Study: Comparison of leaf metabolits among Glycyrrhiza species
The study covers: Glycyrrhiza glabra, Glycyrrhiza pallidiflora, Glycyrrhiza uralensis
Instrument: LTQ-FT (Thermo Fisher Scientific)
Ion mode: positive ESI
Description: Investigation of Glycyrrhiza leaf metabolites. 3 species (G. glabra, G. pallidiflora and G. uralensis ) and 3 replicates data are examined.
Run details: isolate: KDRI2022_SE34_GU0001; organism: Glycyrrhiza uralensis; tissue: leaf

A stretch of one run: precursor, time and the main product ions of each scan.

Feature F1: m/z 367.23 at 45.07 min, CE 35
243.14 | 0.056
255.20 | 0.051
299.28 | 0.113
311.15 | 1.000

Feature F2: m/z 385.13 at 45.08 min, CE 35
317.09 | 0.042
329.08 | 1.000

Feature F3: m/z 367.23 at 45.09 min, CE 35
175.24 | 0.042
243.14 | 0.042
299.30 | 0.070
311.17 | 1.000

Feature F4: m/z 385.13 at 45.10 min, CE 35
317.10 | 0.045
329.09 | 1.000

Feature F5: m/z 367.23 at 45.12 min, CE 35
175.16 | 0.047
299.29 | 0.057
311.16 | 1.000

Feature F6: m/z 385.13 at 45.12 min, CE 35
317.11 | 0.061
329.11 | 1.000

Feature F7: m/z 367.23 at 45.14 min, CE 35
175.15 | 0.043
299.19 | 0.048
311.16 | 1.000

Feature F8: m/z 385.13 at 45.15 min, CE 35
317.08 | 0.071
329.09 | 1.000

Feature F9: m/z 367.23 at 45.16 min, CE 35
175.23 | 0.042
299.18 | 0.047
311.16 | 1.000

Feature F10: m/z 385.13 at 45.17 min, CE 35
317.09 | 0.069
329.07 | 1.000

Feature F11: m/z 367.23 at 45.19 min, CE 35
175.14 | 0.043
299.20 | 0.050
311.16 | 1.000

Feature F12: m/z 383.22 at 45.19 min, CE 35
259.12 | 0.104
271.14 | 0.134
315.14 | 0.144
327.14 | 1.000

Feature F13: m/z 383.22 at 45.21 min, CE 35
191.20 | 0.042
259.12 | 0.117
271.20 | 0.119
315.18 | 0.136
327.15 | 1.000

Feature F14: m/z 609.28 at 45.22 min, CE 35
195.06 | 0.137
236.13 | 0.084
365.21 | 0.134
368.25 | 0.099
397.23 | 0.953
436.25 | 0.121
448.22 | 1.000
577.26 | 0.240

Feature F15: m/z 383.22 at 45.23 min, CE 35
259.18 | 0.110
271.15 | 0.124
315.17 | 0.150
327.14 | 1.000

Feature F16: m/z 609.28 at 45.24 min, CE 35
195.14 | 0.138
236.24 | 0.076
365.25 | 0.125
368.27 | 0.110
397.20 | 0.977
436.18 | 0.130
448.20 | 1.000
577.27 | 0.259

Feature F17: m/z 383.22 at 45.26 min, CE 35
259.12 | 0.107
271.12 | 0.117
315.21 | 0.146
327.20 | 1.000

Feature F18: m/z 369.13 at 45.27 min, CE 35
313.10 | 1.000

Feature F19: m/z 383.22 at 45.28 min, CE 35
259.12 | 0.101
271.20 | 0.132
315.23 | 0.142
327.18 | 1.000

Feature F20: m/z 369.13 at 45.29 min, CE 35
313.12 | 1.000

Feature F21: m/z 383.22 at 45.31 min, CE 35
259.08 | 0.104
271.17 | 0.133
315.18 | 0.132
327.14 | 1.000

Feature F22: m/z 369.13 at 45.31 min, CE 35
313.11 | 1.000

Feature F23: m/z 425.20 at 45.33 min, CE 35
179.16 | 0.043
191.17 | 0.068
193.14 | 0.075
219.06 | 0.040
221.12 | 0.053
247.13 | 0.297
351.22 | 0.068
369.15 | 1.000

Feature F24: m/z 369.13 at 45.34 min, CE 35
313.10 | 1.000

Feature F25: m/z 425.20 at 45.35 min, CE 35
191.06 | 0.076
193.17 | 0.071
221.18 | 0.060
231.17 | 0.042
247.12 | 0.303
351.22 | 0.073
369.15 | 1.000

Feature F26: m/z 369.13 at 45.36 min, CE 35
193.08 | 0.046
313.10 | 1.000

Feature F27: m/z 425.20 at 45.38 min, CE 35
191.11 | 0.070
193.16 | 0.072
219.10 | 0.044
221.11 | 0.061
247.12 | 0.281
351.20 | 0.059
369.11 | 1.000

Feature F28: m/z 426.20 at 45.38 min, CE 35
191.01 | 0.055
193.08 | 0.048
247.14 | 0.154
248.16 | 0.201
352.26 | 0.072
369.15 | 0.193
370.15 | 1.000

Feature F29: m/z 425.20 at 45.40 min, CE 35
191.13 | 0.067
193.10 | 0.070
219.11 | 0.042
221.09 | 0.061
247.14 | 0.295
351.13 | 0.071
369.14 | 1.000

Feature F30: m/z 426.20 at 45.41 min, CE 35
191.07 | 0.052
193.09 | 0.053
247.15 | 0.172
248.22 | 0.190
352.17 | 0.070
369.13 | 0.196
370.14 | 1.000

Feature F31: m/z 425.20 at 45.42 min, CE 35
191.13 | 0.075
193.09 | 0.073
219.18 | 0.041
221.17 | 0.053
247.12 | 0.287
351.20 | 0.061
369.13 | 1.000

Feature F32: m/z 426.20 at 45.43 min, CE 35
191.00 | 0.052
193.08 | 0.052
247.11 | 0.139
248.11 | 0.189
352.14 | 0.066
369.17 | 0.187
370.16 | 1.000

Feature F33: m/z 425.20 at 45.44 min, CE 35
191.07 | 0.071
193.09 | 0.070
219.15 | 0.042
221.09 | 0.057
247.13 | 0.292
351.13 | 0.067
369.15 | 1.000

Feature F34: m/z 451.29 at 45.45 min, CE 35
271.20 | 0.289
283.10 | 0.049
325.20 | 0.077
327.18 | 0.803
339.25 | 0.154
381.27 | 0.051
383.16 | 0.169
395.15 | 1.000

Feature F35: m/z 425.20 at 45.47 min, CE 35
191.06 | 0.072
193.18 | 0.078
219.12 | 0.043
221.19 | 0.059
247.11 | 0.293
351.12 | 0.073
369.16 | 1.000

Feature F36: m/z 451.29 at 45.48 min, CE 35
271.14 | 0.329
283.13 | 0.053
325.26 | 0.084
327.16 | 0.860
339.15 | 0.160
381.20 | 0.062
383.16 | 0.184
395.17 | 1.000

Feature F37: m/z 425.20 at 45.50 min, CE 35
191.11 | 0.064
193.14 | 0.065
221.19 | 0.059
247.11 | 0.277
351.20 | 0.067
369.16 | 1.000

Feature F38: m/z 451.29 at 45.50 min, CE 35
271.16 | 0.323
283.21 | 0.053
325.22 | 0.087
327.17 | 0.872
339.17 | 0.145
381.22 | 0.052
383.18 | 0.191
395.23 | 1.000

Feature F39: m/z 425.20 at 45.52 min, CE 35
191.12 | 0.069
193.07 | 0.069
221.06 | 0.057
247.10 | 0.287
351.10 | 0.062
369.16 | 1.000

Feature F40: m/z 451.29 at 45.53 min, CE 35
271.14 | 0.310
283.18 | 0.053
325.20 | 0.089
327.19 | 0.852
339.20 | 0.149
381.21 | 0.063
383.17 | 0.196
395.20 | 1.000

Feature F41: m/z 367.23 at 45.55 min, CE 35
205.16 | 0.079
243.20 | 0.189
299.20 | 0.364
311.19 | 1.000

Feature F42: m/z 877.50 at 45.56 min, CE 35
541.26 | 0.139
551.29 | 0.123
567.31 | 0.066
583.34 | 0.052
625.34 | 0.121
693.38 | 0.076
723.47 | 0.094
749.41 | 0.547
791.41 | 1.000
859.45 | 0.274

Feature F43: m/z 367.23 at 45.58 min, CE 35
205.23 | 0.088
243.22 | 0.181
255.22 | 0.044
299.21 | 0.362
311.17 | 1.000

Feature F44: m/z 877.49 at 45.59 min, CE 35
541.30 | 0.147
551.35 | 0.127
567.27 | 0.065
583.29 | 0.053
625.37 | 0.112
693.44 | 0.070
723.40 | 0.094
749.43 | 0.462
791.41 | 1.000
859.48 | 0.245

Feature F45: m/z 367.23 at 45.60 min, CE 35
205.14 | 0.078
243.14 | 0.174
255.13 | 0.046
299.20 | 0.365
311.16 | 1.000

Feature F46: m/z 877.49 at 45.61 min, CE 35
541.34 | 0.147
551.29 | 0.099
567.43 | 0.055
625.32 | 0.120
693.37 | 0.069
711.48 | 0.053
723.46 | 0.100
749.43 | 0.409
791.42 | 1.000
859.47 | 0.228

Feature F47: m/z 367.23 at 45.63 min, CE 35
205.23 | 0.091
243.11 | 0.178
255.13 | 0.045
299.21 | 0.375
311.17 | 1.000

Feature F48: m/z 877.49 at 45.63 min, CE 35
541.27 | 0.176
551.33 | 0.114
567.30 | 0.056
625.34 | 0.142
693.41 | 0.073
711.52 | 0.053
723.53 | 0.094
749.41 | 0.461
791.40 | 1.000
859.46 | 0.236

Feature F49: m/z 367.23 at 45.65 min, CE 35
205.10 | 0.089
243.08 | 0.179
255.11 | 0.043
299.19 | 0.382
311.13 | 1.000

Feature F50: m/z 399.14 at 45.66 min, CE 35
343.10 | 1.000

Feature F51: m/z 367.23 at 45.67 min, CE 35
205.11 | 0.081
243.17 | 0.172
255.13 | 0.041
299.21 | 0.359
311.17 | 1.000

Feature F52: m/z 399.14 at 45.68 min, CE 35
343.15 | 1.000

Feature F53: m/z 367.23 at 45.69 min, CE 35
205.12 | 0.077
243.13 | 0.159
255.12 | 0.047
299.20 | 0.346
311.13 | 1.000

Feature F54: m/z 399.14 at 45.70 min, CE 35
343.15 | 1.000

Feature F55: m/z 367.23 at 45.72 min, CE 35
205.19 | 0.082
243.11 | 0.164
255.13 | 0.045
299.18 | 0.373
311.15 | 1.000

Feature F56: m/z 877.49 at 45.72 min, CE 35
541.32 | 0.056
551.30 | 0.108
567.25 | 0.068
625.44 | 0.051
679.35 | 0.086
723.43 | 0.040
749.44 | 1.000
791.39 | 0.630
859.47 | 0.306

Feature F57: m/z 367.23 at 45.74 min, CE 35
205.14 | 0.086
243.17 | 0.165
299.21 | 0.377
311.16 | 1.000

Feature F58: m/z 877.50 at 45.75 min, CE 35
541.32 | 0.041
551.32 | 0.115
567.34 | 0.054
679.33 | 0.083
749.45 | 1.000
791.38 | 0.547
859.47 | 0.325

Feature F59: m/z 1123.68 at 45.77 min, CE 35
994.61 | 0.077
1065.60 | 1.000
1105.68 | 0.243

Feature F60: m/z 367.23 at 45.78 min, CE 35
205.13 | 0.082
243.11 | 0.147
299.18 | 0.357
311.14 | 1.000

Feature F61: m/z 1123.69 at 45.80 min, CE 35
994.57 | 0.078
1037.62 | 0.043
1065.63 | 1.000
1105.66 | 0.249

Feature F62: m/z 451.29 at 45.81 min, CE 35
205.10 | 0.059
259.24 | 0.063
271.18 | 0.049
325.22 | 0.070
327.20 | 0.161
339.24 | 0.173
383.31 | 0.053
395.21 | 1.000

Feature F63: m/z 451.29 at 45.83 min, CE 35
205.16 | 0.049
259.18 | 0.059
271.22 | 0.055
325.17 | 0.077
327.27 | 0.167
339.16 | 0.159
383.30 | 0.061
395.19 | 1.000

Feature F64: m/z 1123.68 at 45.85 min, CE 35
994.62 | 0.080
1037.62 | 0.043
1065.60 | 1.000
1105.64 | 0.255

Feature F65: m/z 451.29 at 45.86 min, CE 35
205.21 | 0.046
259.21 | 0.051
271.21 | 0.042
325.15 | 0.069
327.19 | 0.152
339.25 | 0.174
383.22 | 0.072
395.19 | 1.000

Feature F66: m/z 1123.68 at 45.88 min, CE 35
994.66 | 0.087
1065.61 | 1.000
1105.67 | 0.254

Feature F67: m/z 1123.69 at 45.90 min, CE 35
994.62 | 0.079
1065.62 | 1.000
1105.66 | 0.240

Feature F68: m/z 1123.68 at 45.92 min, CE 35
994.60 | 0.077
1065.62 | 1.000
1105.65 | 0.240

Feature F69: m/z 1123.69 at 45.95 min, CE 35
994.59 | 0.073
1065.60 | 1.000
1105.62 | 0.242

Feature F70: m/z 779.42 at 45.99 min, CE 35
283.21 | 1.000
339.15 | 0.211
535.33 | 0.155
581.25 | 0.755
593.25 | 0.238
637.23 | 0.253
649.24 | 0.556
705.23 | 0.343
723.26 | 0.517
761.42 | 0.445

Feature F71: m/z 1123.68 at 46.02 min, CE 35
994.59 | 0.077
1037.65 | 0.043
1065.64 | 1.000
1095.64 | 0.042
1105.67 | 0.245

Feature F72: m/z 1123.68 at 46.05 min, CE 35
994.56 | 0.073
1065.65 | 1.000
1105.68 | 0.252

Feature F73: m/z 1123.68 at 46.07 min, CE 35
994.58 | 0.072
1065.62 | 1.000
1105.65 | 0.236

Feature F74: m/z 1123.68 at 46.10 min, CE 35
994.60 | 0.075
1065.61 | 1.000
1105.64 | 0.242

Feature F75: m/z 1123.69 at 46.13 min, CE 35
994.63 | 0.079
1065.64 | 1.000
1105.65 | 0.240

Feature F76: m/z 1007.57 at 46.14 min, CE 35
697.38 | 0.147
713.37 | 0.120
845.52 | 0.063
909.49 | 0.090
921.45 | 1.000
989.54 | 0.292

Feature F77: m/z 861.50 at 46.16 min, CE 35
551.35 | 0.228
763.47 | 0.060
775.36 | 1.000
843.53 | 0.248

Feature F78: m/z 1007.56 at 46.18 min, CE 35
697.39 | 0.140
713.38 | 0.123
845.48 | 0.063
909.49 | 0.084
921.44 | 1.000
989.56 | 0.290

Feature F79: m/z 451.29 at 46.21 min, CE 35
205.12 | 0.088
339.18 | 0.094
395.23 | 1.000

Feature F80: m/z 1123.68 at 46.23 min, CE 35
994.62 | 0.073
1037.63 | 0.041
1065.63 | 1.000
1105.68 | 0.251

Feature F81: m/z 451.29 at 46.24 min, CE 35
205.12 | 0.094
327.27 | 0.040
339.17 | 0.103
395.20 | 1.000

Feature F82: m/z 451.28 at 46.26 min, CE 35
205.21 | 0.079
327.14 | 0.041
339.17 | 0.103
395.20 | 1.000

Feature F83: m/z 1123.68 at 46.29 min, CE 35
994.58 | 0.071
1065.62 | 1.000
1105.65 | 0.241

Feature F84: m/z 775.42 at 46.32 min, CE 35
465.27 | 0.117
551.30 | 0.132
677.43 | 0.042
689.36 | 1.000
757.39 | 0.201

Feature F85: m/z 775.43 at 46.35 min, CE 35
465.29 | 0.114
551.33 | 0.125
677.38 | 0.042
689.35 | 1.000
757.41 | 0.195

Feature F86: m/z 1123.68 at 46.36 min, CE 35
994.60 | 0.073
1065.61 | 1.000
1105.66 | 0.237

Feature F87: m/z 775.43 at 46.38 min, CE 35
465.36 | 0.111
551.34 | 0.134
677.41 | 0.042
689.38 | 1.000
757.37 | 0.191

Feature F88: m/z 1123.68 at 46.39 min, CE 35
994.59 | 0.070
1065.62 | 1.000
1105.64 | 0.243

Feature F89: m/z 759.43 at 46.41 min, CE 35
465.26 | 0.802
535.31 | 1.000
689.39 | 0.073

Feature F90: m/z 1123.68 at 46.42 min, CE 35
994.62 | 0.074
1065.60 | 1.000
1105.65 | 0.243

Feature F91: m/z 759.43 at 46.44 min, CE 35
465.25 | 0.760
535.31 | 1.000
689.40 | 0.084

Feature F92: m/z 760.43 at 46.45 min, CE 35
465.29 | 0.973
466.29 | 0.578
535.32 | 1.000
536.32 | 0.988
689.40 | 0.058
690.38 | 0.104

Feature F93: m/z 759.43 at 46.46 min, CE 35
465.24 | 0.832
535.32 | 1.000
689.32 | 0.081

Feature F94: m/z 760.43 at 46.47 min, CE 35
465.24 | 0.923
466.32 | 0.646
535.31 | 1.000
536.33 | 0.952
689.43 | 0.060
690.39 | 0.100

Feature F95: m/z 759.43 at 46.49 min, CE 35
465.27 | 0.749
535.32 | 1.000
689.39 | 0.079

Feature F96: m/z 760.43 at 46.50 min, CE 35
465.27 | 0.871
466.29 | 0.661
535.32 | 0.971
536.32 | 1.000
689.40 | 0.045
690.49 | 0.110

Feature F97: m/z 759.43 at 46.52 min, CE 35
465.24 | 0.833
535.33 | 1.000
689.37 | 0.083

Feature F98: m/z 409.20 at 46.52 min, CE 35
221.20 | 0.055
353.17 | 1.000

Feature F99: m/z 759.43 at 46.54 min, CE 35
465.25 | 0.790
535.31 | 1.000
689.38 | 0.080

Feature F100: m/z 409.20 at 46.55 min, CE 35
221.15 | 0.059
353.14 | 1.000
